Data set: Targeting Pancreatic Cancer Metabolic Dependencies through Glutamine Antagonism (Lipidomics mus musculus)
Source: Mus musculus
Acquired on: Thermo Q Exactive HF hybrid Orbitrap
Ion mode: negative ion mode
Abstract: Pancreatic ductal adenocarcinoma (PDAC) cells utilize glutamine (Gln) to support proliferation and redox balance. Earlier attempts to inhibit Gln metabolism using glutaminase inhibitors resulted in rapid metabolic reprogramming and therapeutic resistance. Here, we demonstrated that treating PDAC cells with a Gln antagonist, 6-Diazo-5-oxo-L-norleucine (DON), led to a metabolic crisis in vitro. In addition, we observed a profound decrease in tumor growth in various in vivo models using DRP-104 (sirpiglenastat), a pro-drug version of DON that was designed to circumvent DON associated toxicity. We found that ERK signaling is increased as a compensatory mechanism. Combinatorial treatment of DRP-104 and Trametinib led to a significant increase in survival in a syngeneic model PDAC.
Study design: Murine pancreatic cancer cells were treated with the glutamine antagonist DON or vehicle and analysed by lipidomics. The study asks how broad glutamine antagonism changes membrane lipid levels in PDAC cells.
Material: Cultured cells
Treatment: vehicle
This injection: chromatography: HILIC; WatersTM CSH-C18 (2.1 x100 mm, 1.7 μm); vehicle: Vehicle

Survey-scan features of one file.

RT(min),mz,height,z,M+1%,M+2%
14.06,351.2516,6.2e4,-,-,-
14.06,898.6166,2.2e4,-,-,-
14.06,960.6533,1.5e4,-,-,-
14.08,807.5375,1.8e4,-,-,-
14.08,515.2577,1.6e4,-,-,-
14.08,501.2424,1.6e4,-,-,-
14.10,433.2546,2.7e4,-,-,-
14.10,768.5165,2.5e4,-,-,-
14.10,938.6115,1.9e4,-,-,-
14.10,953.6302,1.8e4,-,-,-
14.12,880.5305,6.4e4,-,-,-
14.12,784.5110,5.6e4,1,40,-
14.12,866.5152,3.3e4,-,-,-
14.12,904.6660,3.0e4,1,44,-
14.12,883.5054,2.3e4,-,-,-
14.12,780.5207,2.1e4,-,-,-
14.12,754.5390,1.9e4,-,-,-
14.12,1048.7958,9.9e3,1,104,-
14.15,762.5454,5.7e4,-,-,-
14.15,924.5287,4.8e4,-,-,-
14.15,649.5052,4.8e4,1,37,-
14.15,830.5397,4.7e4,-,-,-
14.15,622.5417,4.3e4,-,-,-
14.15,598.4977,3.8e4,-,-,-
14.15,917.5338,3.4e4,-,-,-
14.15,886.4854,2.1e4,-,-,-
14.15,439.2837,2.0e4,-,-,-
14.15,909.5221,2.0e4,-,-,-
14.15,753.5474,1.9e4,-,-,-
14.15,445.2215,1.4e4,-,-,-
14.15,582.4019,1.1e4,-,-,-
14.15,773.5345,1.1e4,-,-,-
14.15,393.1717,1.0e4,-,-,-
14.15,817.6439,9.0e3,-,-,-
14.18,810.5279,7.2e4,1,47,-
14.18,675.3903,6.4e4,1,39,-
14.18,805.5362,6.2e4,-,-,-
14.18,874.5585,4.5e4,-,-,-
14.18,892.5307,4.2e4,-,-,-
14.18,900.5297,3.1e4,-,-,-
14.18,648.3714,2.8e4,-,-,-
14.18,730.6292,2.6e4,-,-,-
14.18,633.3434,2.3e4,-,-,-
14.18,988.5493,2.3e4,-,-,-
14.18,441.2534,2.2e4,-,-,-
14.18,561.3036,2.2e4,-,-,-
14.18,586.3272,2.0e4,-,-,-
14.18,789.4773,1.9e4,-,-,-
14.18,840.5110,1.8e4,-,-,-
14.18,472.2402,1.7e4,-,-,-
14.18,466.3023,1.5e4,-,-,-
14.18,850.5188,1.3e4,-,-,-
14.18,982.5323,1.1e4,-,-,-
14.18,650.3684,1.1e4,-,-,-
14.18,509.1473,1.1e4,-,-,-
14.18,367.1501,1.1e4,-,-,-
14.18,606.3246,9.5e3,-,-,-
14.20,762.5661,6.4e4,1,50,-
14.20,864.6125,2.3e4,-,-,-
14.20,882.5020,2.3e4,-,-,-
14.20,742.1758,2.0e4,-,-,-
14.20,843.6582,1.8e4,-,-,-
14.20,797.5932,9.5e3,-,-,-
14.20,921.6438,9.1e3,-,-,-
14.22,808.5472,4.1e4,1,57,-
14.22,858.5851,4.0e4,-,-,-
14.22,447.2705,3.9e4,1,27,-
14.22,896.6016,2.5e4,1,57,-
14.22,358.9949,1.6e4,-,-,-
14.22,529.2735,1.2e4,-,-,-
14.22,495.2251,1.2e4,-,-,-
14.22,523.2565,9.8e3,-,-,-
14.25,917.6138,6.8e4,1,54,-
14.25,695.5041,4.7e4,-,-,-
14.25,911.6200,3.3e4,-,-,-
14.25,804.5700,3.0e4,-,-,-
14.25,535.5208,2.7e4,-,-,-
14.25,866.6284,2.4e4,-,-,-
14.25,770.5327,2.3e4,-,-,-
14.25,962.6474,1.7e4,-,-,-
14.27,779.5568,6.8e4,1,37,-
14.27,936.6327,5.8e4,1,41,-
14.27,966.6040,4.4e4,-,-,-
14.27,887.5762,3.9e4,1,31,-
14.27,619.5535,3.3e4,-,-,-
14.27,952.5884,3.2e4,-,-,-
14.27,922.6168,1.9e4,1,59,-
14.27,863.5311,1.4e4,-,-,-
14.27,658.3670,1.2e4,-,-,-
14.27,621.4739,9.1e3,-,-,-
14.29,764.5610,6.9e4,1,63,-
14.29,832.5488,6.2e4,1,57,-
14.29,366.2705,4.8e4,-,-,-
14.29,952.6266,3.5e4,-,-,-
14.29,838.5593,3.5e4,1,57,-
14.29,835.5841,3.1e4,-,-,-
14.29,352.2549,1.9e4,-,-,-
14.29,1109.7048,1.2e4,1,96,-
14.29,407.1874,1.1e4,-,-,-
14.32,910.6167,5.9e4,-,-,-
14.32,914.6122,5.1e4,-,-,-
14.32,940.6270,3.5e4,-,-,-
14.34,1135.7200,3.6e4,1,79,-
14.34,629.5554,2.5e4,-,-,-
14.34,883.6247,1.9e4,-,-,-
14.34,469.3181,1.7e4,-,-,-
14.34,655.3924,1.5e4,-,-,-
14.34,412.2165,1.1e4,-,-,-
14.34,702.4094,8.3e3,-,-,-
14.37,1028.8634,5.9e4,1,68,-
14.37,940.5879,3.7e4,1,34,-
14.37,1050.6226,3.3e4,-,-,-
14.37,1117.2634,3.2e4,-,-,-
14.37,1036.6068,2.9e4,1,52,-
14.37,945.5793,2.1e4,-,-,-
14.37,862.5269,1.8e4,-,-,-
14.37,383.1747,1.4e4,-,-,-
14.37,477.3435,1.3e4,-,-,-
14.37,698.9114,1.3e4,-,-,-
14.37,614.3917,1.1e4,-,-,-
14.37,465.1701,1.0e4,-,-,-
14.37,405.2677,9.8e3,-,-,-
14.37,606.4490,9.2e3,-,-,-
14.39,381.3737,6.6e4,-,-,-
14.39,352.2129,5.7e4,-,-,-
14.39,1000.8318,5.2e4,-,-,-
14.39,842.6282,5.1e4,1,69,-
14.39,744.4558,4.2e4,-,-,-
14.39,842.5589,4.0e4,-,-,-
14.39,533.4063,3.5e4,-,-,-
14.39,394.1481,3.4e4,-,-,-
14.39,820.6065,3.3e4,-,-,-
14.39,393.2939,3.2e4,-,-,-
14.39,971.5942,3.1e4,-,-,-
14.39,641.4456,2.8e4,-,-,-
14.39,637.5051,2.8e4,-,-,-
14.39,859.5884,2.1e4,-,-,-
14.39,407.2834,2.1e4,-,-,-
14.39,494.2215,2.1e4,-,-,-
14.39,605.4790,2.0e4,-,-,-
14.39,875.5749,2.0e4,-,-,-
14.39,465.3333,1.8e4,-,-,-
14.39,537.3647,1.8e4,-,-,-
14.39,466.3284,1.5e4,-,-,-
14.39,700.4477,1.4e4,-,-,-
14.39,479.2648,1.3e4,-,-,-
14.39,686.4314,1.2e4,-,-,-
14.39,505.5777,1.1e4,-,-,-
14.39,691.5375,1.1e4,-,-,-
14.39,397.1078,9.9e3,-,-,-
14.39,595.3714,9.6e3,-,-,-
14.39,703.5119,8.4e3,-,-,-
14.42,848.6381,3.2e4,-,-,-
14.42,1498.1581,3.0e4,-,-,-
14.42,508.3740,3.0e4,-,-,-
14.42,867.6324,1.8e4,-,-,-
14.42,379.2694,1.7e4,-,-,-
14.42,370.1694,1.7e4,-,-,-
14.42,432.9536,1.3e4,-,-,-
14.42,481.4263,1.1e4,-,-,-
14.42,353.0027,1.1e4,-,-,-
14.42,948.6300,9.8e3,-,-,-
14.45,994.6350,5.7e4,1,68,-
14.45,980.6202,5.0e4,1,45,-
14.45,888.5899,4.6e4,-,-,-
14.45,915.6071,4.3e4,1,70,-
14.45,868.6433,3.9e4,-,-,-
14.45,756.5922,3.7e4,-,-,-
14.45,837.5381,3.3e4,-,-,-
14.45,1161.7357,1.9e4,1,71,-
14.45,685.4366,1.7e4,-,-,-
14.45,1054.8796,1.7e4,-,-,-
14.45,627.5322,1.6e4,-,-,-
14.45,933.7261,1.1e4,-,-,-
14.45,570.3473,1.1e4,-,-,-
14.45,661.5190,9.1e3,-,-,-
14.47,613.5164,6.0e4,-,-,-
14.47,850.5577,3.4e4,1,61,-
14.49,481.3306,6.4e4,1,26,37
14.49,867.5107,3.5e4,-,-,-
14.49,946.5399,2.5e4,1,74,-
14.49,877.6185,1.3e4,-,-,-
14.49,773.5340,8.9e3,-,-,-
14.49,634.3458,7.5e3,-,-,-
14.52,858.5637,6.3e4,1,47,-
14.52,850.5202,5.9e4,-,-,-
14.52,914.5512,4.9e4,-,-,-
14.52,687.5344,3.1e4,1,38,-
14.52,709.5303,1.9e4,-,-,-
14.52,922.6551,1.8e4,-,-,-
14.52,382.3772,1.8e4,-,-,-
14.52,700.4142,1.6e4,-,-,-
14.52,843.4664,1.5e4,-,-,-
14.52,903.6344,1.4e4,-,-,-
14.52,606.3245,8.7e3,-,-,-
14.54,659.5476,5.6e4,-,-,-
14.54,811.5227,4.4e4,1,54,-
14.54,764.5606,3.6e4,1,50,-
14.54,794.5325,2.7e4,1,54,-
14.54,789.5421,2.3e4,1,48,-
14.54,876.5361,1.8e4,-,-,-
14.54,884.5344,1.3e4,-,-,-
14.54,455.0135,1.1e4,-,-,-
14.54,866.5094,1.1e4,-,-,-
14.54,473.1769,6.6e3,-,-,-
14.57,890.5515,4.0e4,1,55,-
14.57,784.5043,3.5e4,-,-,-
14.57,440.9979,1.1e4,-,-,-
14.57,487.2265,9.3e3,-,-,-
14.57,434.9809,9.2e3,-,-,-
14.57,367.1293,6.8e3,-,-,-
14.59,685.5633,2.6e4,-,-,-
14.62,852.5355,6.3e4,1,42,-
14.62,842.6293,5.1e4,-,-,-
14.62,860.5345,4.1e4,-,-,-
14.62,702.2138,3.2e4,-,-,-
14.62,869.5262,3.1e4,-,-,-
14.62,1428.0794,2.1e4,-,-,-
14.62,561.3035,1.7e4,-,-,-
14.62,534.4094,1.0e4,-,-,-
14.62,554.3704,9.4e3,-,-,-
14.64,892.5665,5.9e4,1,47,-
14.64,786.5202,5.5e4,-,-,-
14.64,899.6483,5.4e4,-,-,-
14.64,796.5481,5.3e4,1,33,-
14.64,791.5565,4.6e4,1,62,-
14.64,684.4348,3.2e4,-,-,-
14.64,878.5506,2.6e4,-,-,-
14.64,796.5985,1.6e4,-,-,-
14.64,432.9535,1.4e4,-,-,-
14.64,560.2482,1.2e4,-,-,-
14.64,683.4238,1.1e4,-,-,-
14.64,649.3739,8.7e3,-,-,-
14.64,564.4013,8.5e3,-,-,-
14.64,619.4946,8.2e3,-,-,-
14.64,359.1548,7.9e3,-,-,-
14.64,374.9923,7.9e3,-,-,-
14.67,904.5825,7.1e4,1,50,38
14.67,875.6139,6.2e4,1,39,-
14.67,848.5971,4.3e4,-,-,-
14.67,1004.6135,3.5e4,-,-,-
14.67,745.4578,2.6e4,-,-,-
14.67,421.2991,1.9e4,-,-,-
14.67,1070.8732,1.9e4,-,-,-
14.67,982.5983,1.5e4,-,-,-
14.67,521.2755,1.5e4,-,-,-
14.67,804.5910,1.5e4,-,-,-
14.67,957.6158,1.4e4,-,-,-
14.67,1022.6309,1.3e4,-,-,-
14.67,658.3671,1.2e4,-,-,-
14.67,378.1534,1.2e4,-,-,-
14.67,495.2253,1.1e4,-,-,-
14.67,505.1725,1.1e4,-,-,-
14.67,934.7298,9.8e3,-,-,-
14.67,373.2777,7.0e3,-,-,-
14.69,738.5450,6.4e4,1,36,-
14.69,931.6024,5.8e4,1,52,-
14.69,996.6135,5.5e4,1,60,-
14.69,922.6552,5.4e4,-,-,-
14.69,937.6639,5.4e4,-,-,-
14.69,940.6266,4.0e4,1,71,-
14.69,661.5055,3.1e4,-,-,-
14.69,1033.6824,3.0e4,-,-,-
14.69,884.6396,2.4e4,-,-,-
14.69,907.5575,2.3e4,-,-,-
14.69,1036.6466,2.2e4,-,-,-
14.69,900.5954,2.1e4,-,-,-
14.69,884.5706,1.9e4,-,-,-
14.69,519.3904,1.8e4,-,-,-
14.69,579.4119,1.5e4,-,-,-
14.69,738.3462,1.4e4,-,-,-
14.69,637.4180,1.3e4,-,-,-
14.69,930.6050,1.3e4,-,-,-
14.69,641.3766,1.2e4,-,-,-
14.69,567.3910,1.2e4,-,-,-
14.69,351.0837,1.2e4,-,-,-
14.69,405.2678,1.0e4,-,-,-
14.69,560.4411,8.3e3,-,-,-
14.69,695.3129,6.9e3,-,-,-
14.72,1163.7518,6.2e4,1,76,-
14.72,601.4608,5.8e4,-,-,-
14.72,850.5585,5.7e4,-,-,-
14.72,911.6482,4.7e4,1,58,-
14.72,769.6234,2.0e4,-,-,-
14.72,1019.6671,1.5e4,-,-,-
14.72,612.5576,1.1e4,-,-,-
14.72,1186.7367,1.0e4,-,-,-
14.72,720.4114,1.0e4,-,-,-
14.74,609.5105,7.0e3,-,-,-
14.76,654.4958,5.7e4,1,49,-
14.76,900.6322,3.2e4,1,56,-
14.76,1137.7362,2.5e4,1,67,-
14.76,938.6469,2.1e4,-,-,-
14.76,409.2912,6.4e3,-,-,-
14.79,776.5611,5.4e4,1,53,-
14.79,844.6439,5.0e4,1,47,-
14.79,1192.2813,4.7e4,-,-,-
14.79,670.5747,4.3e4,1,38,-
14.79,669.5430,3.2e4,-,-,-
14.79,666.5685,2.2e4,-,-,-
14.79,906.6817,2.0e4,1,56,-
14.79,667.6001,1.7e4,-,-,-
14.79,868.6434,1.6e4,-,-,-
14.79,396.1460,7.7e3,-,-,-
14.81,880.6447,2.7e4,-,-,-
14.81,426.9822,8.7e3,-,-,-
14.81,379.1562,6.3e3,-,-,-
14.83,740.5614,5.6e4,-,-,-
14.83,854.6291,5.4e4,-,-,-
14.83,834.5644,2.9e4,-,-,-
14.83,748.4322,1.3e4,-,-,-
14.83,980.6595,1.3e4,-,-,-
14.83,515.2578,1.0e4,-,-,-
14.83,634.3464,6.4e3,-,-,-
14.83,501.1348,6.3e3,-,-,-
14.85,820.5869,7.2e4,1,68,-
14.85,843.6323,6.3e4,-,-,-
14.85,902.5453,5.0e4,-,-,-
14.85,976.5497,4.3e4,-,-,-
14.85,884.5177,4.3e4,-,-,-
14.85,911.5365,4.0e4,-,-,-
14.85,782.5721,3.8e4,-,-,-
14.85,852.5745,2.9e4,-,-,-
14.85,887.4925,2.4e4,-,-,-
14.85,472.2404,2.2e4,-,-,-
14.85,698.4415,8.4e3,-,-,-
14.85,506.1477,8.3e3,-,-,-
14.85,801.6043,8.0e3,-,-,-
14.85,465.1702,7.9e3,-,-,-
14.85,968.6694,7.5e3,-,-,-
14.85,450.2452,7.4e3,-,-,-
14.85,473.2184,6.4e3,-,-,-
14.89,790.5976,5.5e4,1,49,-
14.89,870.6243,4.9e4,1,44,-
14.89,815.6458,4.7e4,-,-,-
14.89,1189.7672,1.8e4,1,52,-
14.89,487.2267,1.5e4,-,-,-
14.89,901.6643,1.3e4,-,-,-
14.89,529.2735,9.5e3,-,-,-
14.91,663.5214,3.6e4,-,-,-
14.91,681.5276,2.3e4,-,-,-
14.91,906.6607,1.8e4,-,-,-
14.91,680.5115,1.5e4,-,-,-
14.91,653.4924,1.3e4,-,-,-
14.91,508.9854,6.5e3,-,-,-
14.91,523.0011,6.4e3,-,-,-
14.93,866.6741,5.5e4,1,53,14
14.93,662.5738,3.7e4,-,-,-
14.93,869.6484,3.0e4,1,50,-
14.93,701.5369,2.8e4,-,-,-
14.93,599.5199,1.7e4,-,-,-
14.93,874.6679,7.7e3,-,-,-
14.95,939.6798,4.9e4,1,55,-
14.95,842.6295,3.9e4,-,-,-
14.95,889.7028,3.9e4,-,-,-
14.95,650.5738,3.2e4,-,-,-
14.95,626.5292,3.0e4,-,-,-
14.95,747.4304,2.4e4,-,-,-
14.95,938.6482,1.4e4,-,-,-
14.95,636.5576,1.3e4,-,-,-
14.97,683.5264,5.6e4,-,-,-
14.97,742.5768,4.7e4,1,44,-
14.97,836.5794,4.2e4,1,55,-
14.97,886.6554,3.8e4,1,62,-
14.97,798.5644,2.2e4,1,53,-
14.97,839.5545,2.1e4,-,-,-
14.97,924.6710,1.4e4,-,-,-
14.97,918.5824,1.3e4,-,-,-
14.97,908.6747,1.1e4,-,-,-
14.97,569.2301,7.2e3,-,-,-
15.00,860.6396,7.0e4,1,55,-
15.00,912.6323,5.3e4,1,58,-
15.00,802.5772,3.9e4,-,-,-
15.00,833.6041,3.2e4,1,55,-
15.00,806.5858,2.9e4,1,47,-
15.00,898.6172,2.6e4,-,-,-
15.00,860.5797,2.2e4,1,47,-
15.00,913.6643,1.9e4,-,-,-
15.00,817.6453,1.6e4,-,-,-
15.00,367.1295,9.6e3,-,-,-
15.00,994.6355,9.1e3,-,-,-
15.00,423.2262,7.4e3,-,-,-
15.02,705.5797,5.2e4,1,49,-
15.02,622.5422,3.4e4,1,46,-
15.02,625.5177,3.1e4,-,-,-
15.02,883.6923,2.8e4,-,-,-
15.02,702.6049,2.2e4,1,61,-
15.02,608.5265,1.4e4,-,-,-
15.02,613.5054,1.3e4,-,-,-
15.02,598.4981,7.7e3,-,-,-
15.04,834.5646,3.9e4,-,-,-
15.04,874.6168,2.9e4,-,-,-
15.04,688.5893,8.3e3,-,-,-
15.06,792.6135,6.9e4,1,45,-
15.06,888.6325,5.8e4,1,59,-
15.06,689.5369,2.2e4,-,-,-
15.06,678.5604,2.0e4,-,-,-
15.06,448.2740,6.7e3,-,-,-
15.08,723.5361,3.8e4,-,-,-
15.08,602.5294,3.7e4,-,-,-
